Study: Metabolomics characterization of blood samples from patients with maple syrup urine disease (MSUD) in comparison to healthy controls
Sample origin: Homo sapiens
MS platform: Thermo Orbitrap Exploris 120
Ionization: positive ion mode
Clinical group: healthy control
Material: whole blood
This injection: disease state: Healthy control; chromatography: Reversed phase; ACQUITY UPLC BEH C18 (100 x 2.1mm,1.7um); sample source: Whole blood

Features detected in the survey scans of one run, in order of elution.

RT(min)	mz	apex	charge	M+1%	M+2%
1.74	367.2091	5.6e5	-	-	-
1.74	327.2166	3.9e5	-	-	-
1.74	115.9643	3.1e5	-	-	-
1.74	309.2272	2.8e5	-	-	-
1.74	83.0605	2.7e5	-	-	-
1.74	367.1731	2.4e5	-	-	-
1.74	153.0910	2.0e5	-	-	-
1.74	331.2093	1.7e5	-	-	-
1.74	112.5193	1.6e5	-	-	-
1.74	335.1461	1.6e5	-	-	-
1.74	395.2045	1.6e5	-	-	-
1.74	882.3006	4.7e5	-	-	-
1.74	174.0122	4.3e5	-	-	-
1.74	366.2639	3.8e5	-	-	-
1.74	110.5218	3.0e5	-	-	-
1.74	337.1623	2.6e5	-	-	-
1.74	304.1755	2.6e5	-	-	-
1.74	835.9148	2.6e5	-	-	-
1.74	327.1803	2.2e5	-	-	-
1.74	176.0706	2.1e5	-	-	-
1.74	308.2071	2.0e5	-	-	-
1.74	339.1798	1.9e5	-	-	-
1.74	383.2052	1.7e5	-	-	-
1.74	315.1802	1.6e5	-	-	-
1.74	353.1952	1.5e5	-	-	-
1.75	386.2900	2.7e5	-	-	-
1.75	267.0798	2.5e5	-	-	-
1.75	331.1289	2.2e5	-	-	-
1.75	207.1590	2.2e5	-	-	-
1.75	167.1067	2.1e5	-	-	-
1.75	722.0190	2.1e5	-	-	-
1.75	271.1542	2.0e5	-	-	-
1.75	494.1924	1.9e5	-	-	-
1.75	390.2121	1.7e5	-	-	-
1.75	274.2741	8.9e5	-	-	-
1.75	330.2639	4.3e5	-	-	-
1.75	343.2115	3.5e5	-	-	-
1.75	196.0968	2.7e5	-	-	-
1.75	297.1698	2.4e5	-	-	-
1.75	360.2017	2.3e5	-	-	-
1.75	241.1435	2.3e5	-	-	-
1.75	223.1329	2.3e5	-	-	-
1.75	290.1961	1.9e5	-	-	-
1.75	207.1240	1.7e5	-	-	-
1.75	409.1833	1.6e5	-	-	-
1.75	302.1962	5.1e5	-	-	-
1.75	302.2148	4.1e5	-	-	-
1.75	363.2164	3.2e5	-	-	-
1.75	332.2068	2.8e5	-	-	-
1.75	255.1128	2.6e5	-	-	-
1.75	163.1329	2.3e5	-	-	-
1.75	183.1379	1.5e5	-	-	-
1.75	357.1907	1.3e5	-	-	-
1.76	100.5102	5.0e5	-	-	-
1.76	232.1366	4.6e5	-	-	-
1.76	934.1417	3.6e5	-	-	-
1.76	320.2068	2.8e5	-	-	-
1.76	836.1263	2.7e5	-	-	-
1.76	285.1697	2.5e5	-	-	-
1.76	112.5197	2.4e5	-	-	-
1.76	183.0781	2.3e5	-	-	-
1.76	626.3539	2.2e5	-	-	-
1.76	404.2278	2.0e5	-	-	-
1.76	309.1691	1.8e5	-	-	-
1.76	295.1529	1.8e5	-	-	-
1.76	392.2796	1.7e5	-	-	-
1.76	236.0957	1.6e5	-	-	-
1.76	110.5219	5.7e5	-	-	-
1.76	651.1459	4.2e5	-	-	-
1.76	190.0862	2.1e5	-	-	-
1.76	779.6100	2.1e5	-	-	-
1.76	197.1172	2.1e5	-	-	-
1.76	381.1887	2.0e5	-	-	-
1.76	341.1960	1.9e5	-	-	-
1.76	266.1726	1.7e5	-	-	-
1.76	836.2319	1.7e5	-	-	-
1.77	684.1644	1.2e6	1	39	-
1.77	244.1907	8.4e5	-	-	-
1.77	794.1702	4.0e5	-	-	-
1.77	260.1679	3.3e5	-	-	-
1.77	930.3041	3.2e5	1	66	-
1.77	372.2016	2.2e5	-	-	-
1.77	661.1746	2.2e5	-	-	-
1.77	328.1755	2.0e5	-	-	-
1.77	722.1555	2.0e5	-	-	-
1.77	365.1935	2.0e5	-	-	-
1.77	351.1780	1.9e5	-	-	-
1.77	324.9940	1.7e5	-	-	-
1.77	272.1856	1.6e5	-	-	-
1.77	170.0963	1.5e5	-	-	-
1.77	108.5177	1.5e5	-	-	-
1.77	154.0453	1.4e5	-	-	-
1.77	657.2037	1.4e6	1	48	-
1.77	226.1802	9.5e5	-	-	-
1.77	68.5759	9.1e5	-	-	-
1.77	444.3684	7.2e5	1	33	-
1.77	356.2796	5.2e5	-	-	-
1.77	347.1601	4.0e5	-	-	-
1.77	794.3713	3.8e5	-	-	-
1.77	440.3370	3.6e5	-	-	-
1.77	932.9432	3.3e5	-	-	-
1.77	794.1204	2.8e5	-	-	-
1.77	374.2173	2.7e5	-	-	-
1.77	300.1806	2.4e5	-	-	-
1.77	237.1486	2.4e5	-	-	-
1.77	374.2536	2.2e5	-	-	-
1.77	348.2380	2.2e5	-	-	-
1.77	442.3527	2.2e5	-	-	-
1.77	528.2734	1.9e5	-	-	-
1.77	407.2036	1.8e5	-	-	-
1.77	402.2123	1.8e5	-	-	-
1.77	348.2016	1.7e5	-	-	-
1.77	100.0760	1.6e5	-	-	-
1.77	117.9597	1.5e5	-	-	-
1.77	68.6874	1.3e5	-	-	-
1.78	512.3347	5.2e5	-	-	-
1.78	253.1437	3.8e5	-	-	-
1.78	230.2478	3.7e5	-	-	-
1.78	283.1541	3.6e5	-	-	-
1.78	346.2225	3.5e5	-	-	-
1.78	665.2457	3.4e5	-	-	-
1.78	681.2770	3.2e5	-	-	-
1.78	330.2275	3.2e5	-	-	-
1.78	376.2329	2.7e5	-	-	-
1.78	330.1911	2.6e5	-	-	-
1.78	255.1591	2.5e5	-	-	-
1.78	934.0807	2.4e5	-	-	-
1.78	265.1437	2.3e5	-	-	-
1.78	314.1962	2.3e5	-	-	-
1.78	269.1748	2.1e5	-	-	-
1.78	652.1502	2.1e5	-	-	-
1.78	379.1727	2.0e5	-	-	-
1.78	281.1749	1.8e5	-	-	-
1.78	418.2798	1.7e5	-	-	-
1.78	358.1861	1.6e5	-	-	-
1.78	249.1485	1.3e5	-	-	-
1.78	388.3058	1.3e5	-	-	-
1.78	387.2741	6.1e5	1	24	-
1.78	394.2951	3.7e5	-	-	-
1.78	156.9907	3.7e5	-	-	-
1.78	318.1911	3.4e5	-	-	-
1.78	402.2486	2.5e5	-	-	-
1.78	307.1516	2.3e5	-	-	-
1.78	418.2436	2.1e5	-	-	-
1.78	826.1738	1.9e5	-	-	-
1.78	342.1912	1.9e5	-	-	-
1.78	386.2173	1.8e5	-	-	-
1.78	325.2010	1.8e5	-	-	-
1.78	437.2146	1.6e5	-	-	-
1.78	416.2279	1.5e5	-	-	-
1.78	181.0720	1.5e5	-	-	-
1.78	229.1438	1.4e5	-	-	-
1.79	835.9687	4.4e5	-	-	-
1.79	358.2224	3.0e5	-	-	-
1.79	835.9168	2.9e5	-	-	-
1.79	298.2741	2.5e5	-	-	-
1.79	932.8257	2.0e5	-	-	-
1.79	369.1899	1.8e5	-	-	-
1.79	251.1643	1.5e5	-	-	-
1.79	183.1379	1.3e5	-	-	-
1.79	118.0864	5.3e5	-	-	-
1.79	267.1592	3.9e5	-	-	-
1.79	297.0903	2.7e5	-	-	-
1.79	700.1386	2.6e5	-	-	-
1.79	316.2119	2.5e5	-	-	-
1.79	181.1222	2.4e5	-	-	-
1.79	251.1281	2.2e5	-	-	-
1.79	934.2576	2.1e5	-	-	-
1.79	330.2461	1.7e5	-	-	-
1.79	100.0113	1.6e5	-	-	-
1.79	309.2061	1.5e5	-	-	-
1.79	361.2222	1.4e5	-	-	-
1.79	110.5218	7.5e5	-	-	-
1.79	350.2541	3.8e5	-	-	-
1.79	99.0137	2.4e5	-	-	-
1.79	318.2274	2.3e5	-	-	-
1.79	227.2005	2.1e5	-	-	-
1.79	430.2434	1.8e5	-	-	-
1.79	225.1485	1.8e5	-	-	-
1.79	313.2009	1.5e5	-	-	-
1.79	270.3156	1.2e5	-	-	-
1.80	396.3108	4.7e5	-	-	-
1.80	794.2709	4.0e5	-	-	-
1.80	181.0859	3.4e5	-	-	-
1.80	422.3116	3.1e5	-	-	-
1.80	323.1852	2.0e5	-	-	-
1.80	444.2592	2.0e5	-	-	-
1.80	400.2329	1.9e5	-	-	-
1.80	258.1700	1.9e5	-	-	-
1.80	363.1774	1.8e5	-	-	-
1.80	393.1884	1.6e5	-	-	-
1.80	349.1617	1.6e5	-	-	-
1.80	356.2067	1.5e5	-	-	-
1.80	420.2590	1.5e5	-	-	-
1.80	392.2645	1.4e5	-	-	-
1.80	435.1984	1.3e5	-	-	-
1.80	422.3264	5.2e5	1	32	-
1.80	214.1801	3.8e5	-	-	-
1.80	360.2380	3.2e5	-	-	-
1.80	388.2330	2.7e5	-	-	-
1.80	299.1853	2.6e5	-	-	-
1.80	328.2119	2.5e5	-	-	-
1.80	362.2174	2.5e5	-	-	-
1.80	307.0832	2.2e5	-	-	-
1.80	239.1643	2.1e5	-	-	-
1.80	414.2485	1.6e5	-	-	-
1.80	321.1674	1.6e5	-	-	-
1.80	358.2951	1.6e5	-	-	-
1.80	355.2113	1.3e5	-	-	-
1.81	300.2897	9.7e5	1	21	-
1.81	374.3265	9.2e5	1	23	-
1.81	835.8106	3.5e5	-	-	-
1.81	257.0574	3.2e5	-	-	-
1.81	274.0839	2.5e5	-	-	-
1.81	372.2380	2.4e5	-	-	-
1.81	197.1536	2.1e5	-	-	-
1.81	416.2643	2.1e5	-	-	-
1.81	432.2591	1.7e5	-	-	-
1.81	258.2791	1.4e5	-	-	-
1.81	223.0965	4.3e5	-	-	-
1.81	195.1379	2.1e5	-	-	-
1.81	243.1591	1.6e5	-	-	-
1.81	279.0392	1.5e5	-	-	-
1.81	409.2202	1.5e5	-	-	-
1.82	302.3054	3.5e5	-	-	-
1.82	227.1642	3.1e5	-	-	-
1.82	386.2539	2.7e5	-	-	-
1.82	882.2449	2.3e5	-	-	-
1.82	274.2013	1.9e5	-	-	-
1.82	423.2355	1.7e5	-	-	-
1.82	465.2456	1.5e5	-	-	-
1.82	419.2036	1.5e5	-	-	-
1.82	384.2382	1.4e5	-	-	-
1.82	295.2268	1.1e6	1	18	-
1.82	448.3422	1.0e6	1	24	-
1.82	343.2955	6.8e5	1	25	-
1.82	934.1418	2.6e5	-	-	-
1.82	90.0084	1.7e5	-	-	-
1.82	391.2085	1.6e5	-	-	-
1.82	351.2156	1.4e5	-	-	-
1.82	345.1446	1.4e5	-	-	-
1.83	633.2558	6.0e5	1	47	-
1.83	281.2951	4.9e5	-	-	-
1.83	302.1152	3.3e5	-	-	-
1.83	386.3265	2.6e5	-	-	-
1.83	404.2642	2.4e5	-	-	-
1.83	299.1100	2.0e5	-	-	-
1.83	430.2799	1.9e5	-	-	-
1.83	334.2224	1.8e5	-	-	-
1.83	305.3032	1.7e5	-	-	-
1.83	444.2956	1.7e5	-	-	-
1.83	300.2169	1.6e5	-	-	-
1.83	258.2064	1.5e5	-	-	-
1.83	442.2799	1.5e5	-	-	-
1.83	370.2223	1.4e5	-	-	-
1.83	449.2497	1.2e5	-	-	-
1.83	383.2427	1.2e5	-	-	-
1.83	390.2852	1.1e5	-	-	-
1.83	405.2847	6.6e5	1	23	-
1.83	583.2553	5.6e5	1	29	-
1.83	330.3367	3.6e5	-	-	-
1.83	282.2791	3.3e5	-	-	-
1.83	835.8634	2.9e5	-	-	-
1.83	344.2431	2.9e5	-	-	-
1.83	448.3057	2.6e5	-	-	-
1.83	934.3766	2.5e5	-	-	-
1.83	213.1478	2.2e5	-	-	-
1.83	478.3109	2.1e5	-	-	-
1.83	253.1798	2.0e5	-	-	-
1.83	390.2486	1.8e5	-	-	-
1.83	298.3468	1.6e5	-	-	-
1.83	474.3579	1.6e5	-	-	-
1.83	756.4004	1.5e5	-	-	-
1.83	376.3057	1.3e5	-	-	-
1.83	721.1923	1.1e5	-	-	-
1.84	450.3579	8.9e5	1	33	-
1.84	332.2513	4.6e5	-	-	-
1.84	443.2403	3.4e5	-	-	-
1.84	322.1860	3.1e5	-	-	-
1.84	450.3425	2.4e5	-	-	-
1.84	342.2275	1.9e5	-	-	-
1.84	277.1282	1.9e5	-	-	-
1.84	356.2433	1.7e5	-	-	-
1.84	116.5243	1.5e5	-	-	-
1.84	446.2748	1.5e5	-	-	-
1.84	374.2901	1.4e5	-	-	-
1.84	247.1556	3.0e5	-	-	-
1.84	388.2694	2.4e5	-	-	-
1.84	98.0137	2.4e5	-	-	-
1.84	212.0198	2.3e5	-	-	-
1.84	112.5196	2.1e5	-	-	-
1.84	350.2174	1.7e5	-	-	-
1.84	364.2330	1.3e5	-	-	-
1.84	472.2907	1.3e5	-	-	-
1.84	332.3312	7.7e5	1	28	-
1.84	131.9744	4.0e5	-	-	-
1.84	536.3349	3.5e5	1	33	-
1.84	412.3421	2.4e5	-	-	-
1.84	271.1904	1.5e5	-	-	-
1.84	266.1517	1.5e5	-	-	-
1.84	116.0708	1.3e5	-	-	-
1.84	269.2111	1.3e5	-	-	-
1.84	221.1536	1.2e5	-	-	-
1.84	349.1984	1.0e5	-	-	-
1.85	304.2999	6.0e5	-	-	-
1.85	779.5189	2.2e5	-	-	-
1.85	388.3421	2.2e5	-	-	-
1.85	273.2536	1.9e5	-	-	-
1.85	284.3312	1.1e6	-	-	-
1.85	99.0138	5.3e5	-	-	-
1.85	250.1777	3.6e5	-	-	-
1.85	326.3781	2.9e5	-	-	-
1.85	90.0085	2.8e5	-	-	-
1.85	112.5197	2.5e5	-	-	-
1.85	352.2249	2.0e5	-	-	-
1.85	158.9861	1.9e5	-	-	-
1.85	574.8672	1.8e5	-	-	-
1.85	183.9882	1.6e5	-	-	-
1.85	461.2505	1.1e5	-	-	-
1.86	452.3735	1.1e6	1	30	-
1.86	97.5145	5.5e5	-	-	-
1.86	90.5070	4.7e5	-	-	-
1.86	119.0138	4.6e5	-	-	-
1.86	167.9985	3.0e5	-	-	-
1.86	213.6004	2.9e5	-	-	-
1.86	189.0869	2.2e5	-	-	-
1.86	372.3473	1.7e5	-	-	-
1.86	155.1067	1.6e5	-	-	-
1.86	155.9933	1.6e5	-	-	-
1.86	178.9907	1.5e5	-	-	-
1.86	261.1097	1.5e5	-	-	-
1.86	934.1376	1.5e5	-	-	-
1.86	332.2434	1.4e5	-	-	-
1.86	526.3140	1.3e5	-	-	-
1.86	132.0353	1.3e5	-	-	-
1.86	393.2250	1.2e5	-	-	-
1.86	414.3579	7.6e5	1	31	-
1.86	279.0933	5.9e5	1	19	-
1.86	416.3734	4.0e5	-	-	-
1.86	560.3346	1.9e5	-	-	-
1.86	882.4092	1.4e5	-	-	-
1.86	419.2397	1.1e5	-	-	-
1.87	358.3680	6.5e5	1	23	52
1.87	550.2334	3.0e5	-	-	-
1.87	432.3108	3.0e5	-	-	-
1.87	476.3736	2.7e5	-	-	-
1.87	126.9721	2.4e5	-	-	-
1.87	440.3736	2.3e5	-	-	-
1.87	408.2591	2.2e5	-	-	-
1.87	372.2745	2.1e5	-	-	-
1.87	534.3187	1.5e5	-	-	-
1.87	432.2957	1.5e5	-	-	-
1.87	447.2343	1.4e5	-	-	-
1.87	369.3839	3.9e5	-	-	-
1.87	194.0811	3.6e5	-	-	-
1.87	309.3264	2.8e5	-	-	-
1.87	285.3345	2.6e5	-	-	-
1.87	223.1692	1.5e5	-	-	-
1.87	414.3001	1.3e5	-	-	-
1.87	440.2772	1.3e5	-	-	-
1.87	486.3064	1.2e5	-	-	-
1.87	323.1848	1.1e5	-	-	-
1.87	347.0124	1.1e5	-	-	-
1.87	243.1955	1.0e5	-	-	-
1.88	99.0139	6.0e5	-	-	-
1.88	779.4281	2.0e5	-	-	-
1.88	417.3769	1.4e5	-	-	-
1.88	458.3113	1.3e5	-	-	-
1.88	531.2207	1.3e5	-	-	-
1.88	267.1955	1.3e5	-	-	-
1.88	496.3399	2.1e5	-	-	-
1.88	479.2470	1.8e5	-	-	-
1.88	376.3057	1.8e5	-	-	-
1.88	402.2850	1.7e5	-	-	-
1.88	114.0167	1.4e5	-	-	-
1.88	119.0857	1.4e5	-	-	-
1.88	225.1849	1.3e5	-	-	-
1.88	423.2356	1.3e5	-	-	-
1.88	82.5371	1.3e5	-	-	-
1.88	318.1911	1.2e5	-	-	-
1.88	432.3954	1.2e5	-	-	-
1.88	454.3892	1.0e6	1	32	-
1.88	378.2404	8.0e5	1	25	-
1.88	463.2328	5.3e5	-	-	-
1.88	526.2649	3.9e5	1	30	-
1.88	183.9879	1.8e5	-	-	-
1.88	283.1904	1.6e5	-	-	-
1.88	203.2005	1.5e5	-	-	-
1.88	472.2392	1.4e5	-	-	-
1.88	470.2413	1.3e5	-	-	-
1.88	449.2503	1.2e5	-	-	-
1.88	360.2744	1.1e5	-	-	-
1.88	151.0754	1.1e5	-	-	-
1.88	272.2220	1.1e5	-	-	-
1.88	426.2852	1.0e5	-	-	-
1.89	450.3215	5.9e5	1	35	-
1.89	312.3625	1.8e5	-	-	-
1.89	561.3069	1.5e5	-	-	-
1.89	370.2588	1.5e5	-	-	-
1.89	277.2162	1.3e5	-	-	-
